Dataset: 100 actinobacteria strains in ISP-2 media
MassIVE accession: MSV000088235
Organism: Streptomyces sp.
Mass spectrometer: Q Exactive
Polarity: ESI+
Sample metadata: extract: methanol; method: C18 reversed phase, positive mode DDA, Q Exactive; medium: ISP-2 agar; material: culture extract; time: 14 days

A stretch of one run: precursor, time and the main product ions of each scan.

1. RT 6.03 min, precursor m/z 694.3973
peak,m/z,intensidade
1,231.1344,7
2,333.2178,2
3,495.3164,2
4,579.3743,2
5,623.3636,24
6,624.3665,4
7,650.3729,4
8,662.3748,5
9,676.3904,3
10,694.4008,100

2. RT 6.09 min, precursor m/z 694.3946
peak,m/z,intensidade
1,187.1443,12
2,215.1391,6
3,231.1343,43
4,333.2175,7
5,344.2186,8
6,418.3072,4
7,623.3635,23
8,624.3677,4
9,676.3909,4
10,694.4007,100

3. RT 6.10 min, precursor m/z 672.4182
peak,m/z,intensidade
1,173.1287,15
2,187.1443,42
3,215.1393,15
4,217.1186,53
5,231.1342,22
6,293.1863,16
7,307.2020,100
8,311.1967,14
9,325.2126,68
10,392.2913,25

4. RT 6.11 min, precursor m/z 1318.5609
peak,m/z,intensidade
1,683.2979,11
2,868.3668,100
3,869.3663,11

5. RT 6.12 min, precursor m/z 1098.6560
peak,m/z,intensidade
1,229.0975,14
2,342.1817,100
3,399.2610,13
4,441.2503,34
5,452.2873,21
6,470.2984,10
7,551.3558,9
8,557.3663,15
9,609.3405,21
10,627.3508,24

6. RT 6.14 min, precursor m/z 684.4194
peak,m/z,intensidade
1,187.1443,19
2,197.1649,10
3,215.1394,8
4,231.1342,100
5,240.1597,13
6,299.1968,11
7,323.1969,30
8,341.2076,7
9,344.2183,16
10,408.2860,9

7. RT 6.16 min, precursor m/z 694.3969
peak,m/z,intensidade
1,187.1442,4
2,231.1342,12
3,344.2183,2
4,579.3740,3
5,623.3632,25
6,624.3679,4
7,650.3702,4
8,662.3757,2
9,676.3899,3
10,694.4006,100

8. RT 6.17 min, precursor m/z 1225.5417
peak,m/z,intensidade
1,319.1614,35
2,329.1476,32
3,341.1458,15
4,358.1724,62
5,447.2201,43
6,484.2041,85
7,501.2307,50
8,590.2787,100
9,669.2729,16
10,775.3470,25

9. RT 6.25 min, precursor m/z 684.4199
peak,m/z,intensidade
1,187.1443,29
2,197.1650,7
3,215.1393,14
4,217.1189,10
5,231.1343,100
6,240.1598,10
7,323.1971,17
8,344.2185,18
9,408.2860,9
10,445.2654,9

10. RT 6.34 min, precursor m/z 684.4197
peak,m/z,intensidade
1,187.1443,21
2,197.1651,7
3,215.1394,11
4,231.1343,100
5,240.1595,8
6,323.1968,14
7,337.2127,6
8,344.2184,12
9,408.2863,9
10,445.2662,9

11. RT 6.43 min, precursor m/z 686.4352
peak,m/z,intensidade
1,187.1443,95
2,215.1393,30
3,217.1186,88
4,231.1342,100
5,307.2020,48
6,321.2177,99
7,325.2123,44
8,330.2027,34
9,339.2282,68
10,406.3069,31

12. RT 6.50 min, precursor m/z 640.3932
peak,m/z,intensidade
1,173.1287,17
2,183.1495,10
3,187.1444,20
4,217.1186,68
5,231.1342,100
6,285.1812,14
7,293.1862,47
8,311.1968,13
9,330.2026,19
10,364.2598,10

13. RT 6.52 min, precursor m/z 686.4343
peak,m/z,intensidade
1,173.1287,46
2,187.1443,27
3,201.1234,24
4,217.1186,97
5,316.1870,26
6,321.2176,39
7,335.2332,100
8,339.2283,26
9,353.2439,50
10,406.3069,32

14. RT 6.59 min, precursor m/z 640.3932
peak,m/z,intensidade
1,173.1287,24
2,183.1494,7
3,201.1235,12
4,217.1186,26
5,231.1342,100
6,293.1862,23
7,311.1968,8
8,330.2026,18
9,364.2599,11
10,431.2502,7

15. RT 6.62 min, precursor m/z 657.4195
peak,m/z,intensidade
1,173.1287,14
2,201.1235,12
3,217.1186,11
4,231.1342,100
5,293.1862,16
6,311.1967,6
7,330.2025,19
8,364.2598,7
9,392.2545,7
10,431.2505,22

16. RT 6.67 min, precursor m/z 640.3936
peak,m/z,intensidade
1,173.1287,22
2,183.1494,7
3,187.1443,8
4,201.1235,11
5,217.1186,30
6,231.1342,100
7,293.1863,21
8,311.1971,7
9,330.2025,14
10,364.2597,9

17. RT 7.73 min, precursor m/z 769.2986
peak,m/z,intensidade
1,145.0972,3
2,171.0766,3
3,325.2489,7
4,399.0516,44
5,400.0543,3
6,401.0672,5
7,427.0467,11
8,445.0571,100
9,446.0604,9
10,769.2985,12

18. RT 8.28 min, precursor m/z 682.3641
peak,m/z,intensidade
1,123.0417,12
2,525.1808,24
3,528.1888,8
4,581.2434,100
5,582.2473,16
6,583.2488,12
7,584.2528,24
8,585.2554,7
9,637.3058,54
10,638.3069,9

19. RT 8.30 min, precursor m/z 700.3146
peak,m/z,intensidade
1,659.2881,100
2,660.2913,24
3,700.3148,17

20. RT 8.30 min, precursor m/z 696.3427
peak,m/z,intensidade
1,337.0245,2
2,393.0865,3
3,469.1171,3
4,525.1806,30
5,526.1833,4
6,581.2435,100
7,582.2473,19
8,637.3062,29
9,638.3097,7

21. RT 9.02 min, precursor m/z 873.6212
peak,m/z,intensidade
1,315.1569,3
2,441.2979,82
3,442.3014,8
4,455.3136,100
5,456.3169,11
6,482.3241,2
7,496.3405,3

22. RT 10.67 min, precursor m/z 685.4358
peak,m/z,intensidade
1,123.0417,25
2,137.0575,9
3,181.0835,8
4,193.0843,10
5,195.0993,10
6,197.0778,7
7,223.0938,8
8,267.1204,13
9,456.7722,7
10,685.4355,100

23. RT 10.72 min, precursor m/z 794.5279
peak,m/z,intensidade
1,181.9955,100
2,240.0374,2
3,317.2069,13
4,443.2536,3
5,465.2359,10
6,522.2932,7
7,635.5234,2
8,737.4713,25
9,738.4753,4
10,794.5289,86

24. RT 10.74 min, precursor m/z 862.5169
peak,m/z,intensidade
1,181.9955,64
2,226.9520,3
3,283.0193,19
4,317.2067,7
5,465.2354,4
6,522.2932,5
7,737.4713,14
8,738.4733,3
9,794.5290,100
10,795.5321,26

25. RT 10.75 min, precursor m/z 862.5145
peak,m/z,intensidade
1,181.9955,62
2,226.9515,3
3,238.9671,2
4,283.0192,16
5,317.2061,5
6,465.2357,4
7,522.2939,4
8,737.4712,13
9,794.5286,100
10,795.5319,22

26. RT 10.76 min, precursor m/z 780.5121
peak,m/z,intensidade
1,166.0217,8
2,181.9955,100
3,226.9517,7
4,303.1904,9
5,317.2068,8
6,465.2358,6
7,522.2921,5
8,723.4550,25
9,724.4542,4
10,780.5120,89

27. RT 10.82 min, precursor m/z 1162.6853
peak,m/z,intensidade
1,162.0763,20
2,341.3051,3
3,422.1064,6
4,579.5352,100
5,580.5386,14

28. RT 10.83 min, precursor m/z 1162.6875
peak,m/z,intensidade
1,109.1013,2
2,162.0763,20
3,313.2741,2
4,341.3049,2
5,422.1066,6
6,579.5353,100
7,580.5388,11
